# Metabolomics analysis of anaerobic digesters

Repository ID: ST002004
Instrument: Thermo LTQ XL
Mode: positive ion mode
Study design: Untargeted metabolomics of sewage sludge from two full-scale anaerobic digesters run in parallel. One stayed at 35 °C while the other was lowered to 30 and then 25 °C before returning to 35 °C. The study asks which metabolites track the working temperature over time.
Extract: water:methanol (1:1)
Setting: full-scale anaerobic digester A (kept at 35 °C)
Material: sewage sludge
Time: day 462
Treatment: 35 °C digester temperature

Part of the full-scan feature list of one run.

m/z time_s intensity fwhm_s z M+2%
402.313 490 3.0e4 6 - -
146.093 490 2.9e4 5 - -
412.777 490 2.7e4 4 - -
325.072 490 2.3e4 11 - -
370.295 490 9.4e3 26 - -
423.275 491 5.0e4 10 2 -
165.115 491 1.4e4 33 - -
500.380 491 1.3e4 14 - -
253.085 492 2.3e4 16 - -
95.060 492 1.1e4 13 - -
138.091 493 3.0e5 4 1 -
121.064 493 4.9e4 5 - -
326.067 493 1.6e4 25 - -
413.280 493 9.3e3 6 - -
199.001 493 8.1e3 5 - -
165.109 494 3.4e5 6 - -
424.326 494 2.5e4 5 - -
164.096 494 1.3e4 31 - -
164.124 494 1.2e4 9 - -
97.076 494 1.0e4 10 - -
198.185 494 3.2e4 60 - -
449.216 494 1.7e4 21 - -
409.259 494 1.6e4 11 - -
145.097 494 1.0e4 23 - -
281.149 494 9.6e3 11 - -
445.288 495 5.6e4 13 2 -
146.094 495 2.6e4 6 - -
316.223 495 2.3e4 10 - -
423.198 495 1.5e4 4 - -
111.091 495 1.0e4 16 - -
441.306 495 9.4e3 8 - -
104.107 495 8.4e3 32 - -
124.088 495 7.8e3 5 - -
202.180 496 5.3e4 13 1 -
434.791 496 2.1e4 7 2 -
330.239 496 1.9e4 15 - -
455.753 496 1.7e4 13 2 -
214.083 496 9.6e3 5 - -
105.042 496 7.9e3 22 - -
79.989 497 3.2e5 7 - -
456.804 497 2.7e4 5 - -
177.102 497 2.2e4 5 - -
309.180 497 1.4e4 9 - -
167.110 497 1.2e4 53 - -
273.030 497 1.0e4 30 - -
164.089 497 9.1e3 6 - -
350.068 498 6.4e4 14 - -
446.339 498 3.0e4 8 2 -
249.127 498 1.6e4 11 - -
346.233 498 1.6e4 16 - -
100.112 498 1.3e4 22 - -
333.042 499 1.3e5 17 1 -
164.106 499 8.1e4 19 - -
118.086 499 5.6e4 37 - -
237.123 499 2.6e4 11 - -
166.114 499 2.4e4 13 - -
431.272 499 2.1e4 16 - -
164.171 499 2.0e4 60 - -
117.113 499 1.9e4 6 - -
458.296 499 1.4e4 12 - -
164.140 499 1.4e4 10 - -
81.044 499 8.2e3 13 - -
467.300 500 3.5e4 14 2 -
102.074 500 1.7e4 12 - -
477.765 500 1.6e4 18 - -
165.115 500 1.5e4 18 - -
146.099 500 1.4e4 39 - -
345.170 500 1.3e4 32 - -
355.024 500 7.8e3 15 - -
468.353 501 2.2e4 7 - -
453.285 501 1.7e4 13 - -
478.817 502 2.7e4 4 2 -
370.998 502 2.2e4 14 - -
441.737 502 9.7e3 22 - -
269.100 502 9.1e3 28 - -
192.141 503 6.9e4 5 - -
164.049 503 1.7e4 54 - -
500.279 503 7.8e3 16 - -
164.117 503 3.5e4 13 - -
500.830 503 2.0e4 7 2 -
60.044 504 3.2e5 4 - -
79.989 504 3.2e5 4 - -
470.830 504 9.2e3 5 - -
166.106 505 2.5e5 30 - -
164.115 505 3.9e4 30 - -
212.086 505 1.9e4 32 - -
490.866 505 1.5e4 8 - -
490.365 505 1.5e4 8 - -
293.127 505 1.2e4 31 - -
286.127 505 1.2e4 19 - -
649.414 505 1.0e4 9 - -
309.099 505 9.3e3 14 - -
231.170 506 2.6e5 13 - -
499.778 506 2.0e4 12 - -
332.218 506 2.0e4 27 - -
164.140 506 1.9e4 13 - -
164.079 506 1.7e4 22 - -
453.787 506 1.4e4 16 - -
64.015 507 2.7e5 30 - -
330.263 507 1.8e4 6 - -
254.156 507 1.6e4 6 - -
359.735 507 1.5e4 6 - -
685.486 507 1.0e4 10 - -
466.293 507 9.4e3 13 - -
83.060 507 8.7e3 59 - -
166.086 508 1.1e5 4 - -
489.313 508 3.6e4 13 2 -
512.880 508 1.5e4 7 - -
107.054 508 1.0e4 21 - -
112.895 508 8.4e3 25 - -
205.097 509 2.8e4 13 - -
288.117 509 2.2e4 17 - -
522.842 509 2.1e4 6 - -
164.117 510 3.1e4 13 - -
232.173 510 3.0e4 13 - -
309.097 510 1.1e4 5 - -
164.098 510 9.3e3 11 - -
253.118 510 7.6e3 6 - -
109.076 511 1.5e4 13 - -
414.321 511 8.1e3 9 - -
512.378 512 2.3e4 7 - -
286.097 512 1.5e4 16 - -
521.791 512 1.4e4 12 - -
56.049 512 9.9e3 7 - -
267.133 512 8.0e3 11 - -
166.086 512 3.0e5 10 1 -
475.297 512 1.8e4 7 - -
286.129 512 1.2e4 14 - -
544.856 512 1.1e4 10 - -
97.076 512 1.1e4 21 - -
309.097 512 1.0e4 9 - -
204.016 512 8.0e3 10 - -
164.113 513 8.9e4 19 - -
164.113 513 8.4e4 7 - -
286.107 513 4.6e4 10 - -
314.280 513 1.5e4 4 - -
120.081 513 1.3e4 8 - -
534.392 513 1.1e4 6 2 -
146.099 513 1.1e4 10 - -
130.159 515 1.9e5 11 - -
511.326 515 2.8e4 22 2 -
266.157 515 2.5e4 60 - -
164.121 515 1.6e4 20 - -
306.263 515 1.4e4 21 - -
475.800 515 1.1e4 16 - -
507.775 515 1.1e4 17 - -
330.042 516 2.2e4 20 - -
288.117 516 1.9e4 5 - -
497.813 516 1.1e4 20 - -
485.763 516 9.9e3 12 - -
545.358 516 9.1e3 11 - -
347.069 516 8.1e3 5 - -
126.127 518 9.6e3 13 - -
303.031 518 8.3e3 26 - -
229.154 519 7.8e3 11 - -
143.048 520 1.6e4 17 - -
533.340 521 2.5e4 12 2 -
302.207 521 2.3e4 36 - -
543.804 521 1.5e4 10 - -
158.153 521 1.3e4 9 - -
556.404 521 1.1e4 10 - -
567.371 521 9.3e3 8 - -
566.869 521 8.1e3 12 - -
60.044 521 3.0e5 5 - -
488.306 521 1.2e4 13 - -
588.881 521 1.1e4 10 - -
497.311 522 1.6e4 19 - -
325.072 523 2.6e4 36 - -
519.324 523 1.6e4 21 - -
555.854 523 1.2e4 14 - -
253.118 523 8.1e3 5 - -
132.101 524 2.1e5 4 - -
74.096 524 1.5e5 24 - -
316.223 524 2.4e4 14 - -
577.868 524 9.9e3 21 - -
589.383 524 8.8e3 6 - -
326.066 525 2.4e4 16 - -
130.097 525 1.3e4 5 - -
310.092 525 8.0e3 20 - -
126.021 526 5.0e4 23 - -
555.352 526 2.4e4 13 - -
571.219 526 8.6e3 29 - -
60.044 527 2.8e5 5 - -
81.988 527 1.7e4 5 - -
318.202 527 1.4e4 14 - -
499.385 527 9.0e3 5 - -
541.337 528 1.1e4 14 - -
551.802 528 9.8e3 9 - -
163.132 528 9.2e3 14 - -
73.076 528 7.7e3 6 - -
77.071 528 7.7e3 6 - -
86.096 529 6.5e4 16 - -
345.170 529 1.3e4 13 - -
587.830 529 1.3e4 18 - -
565.817 529 9.6e3 16 - -
146.099 529 9.6e3 11 - -
293.127 529 7.8e3 25 - -
286.106 530 2.6e4 22 - -
577.365 530 1.7e4 16 - -
289.113 530 1.3e4 21 - -
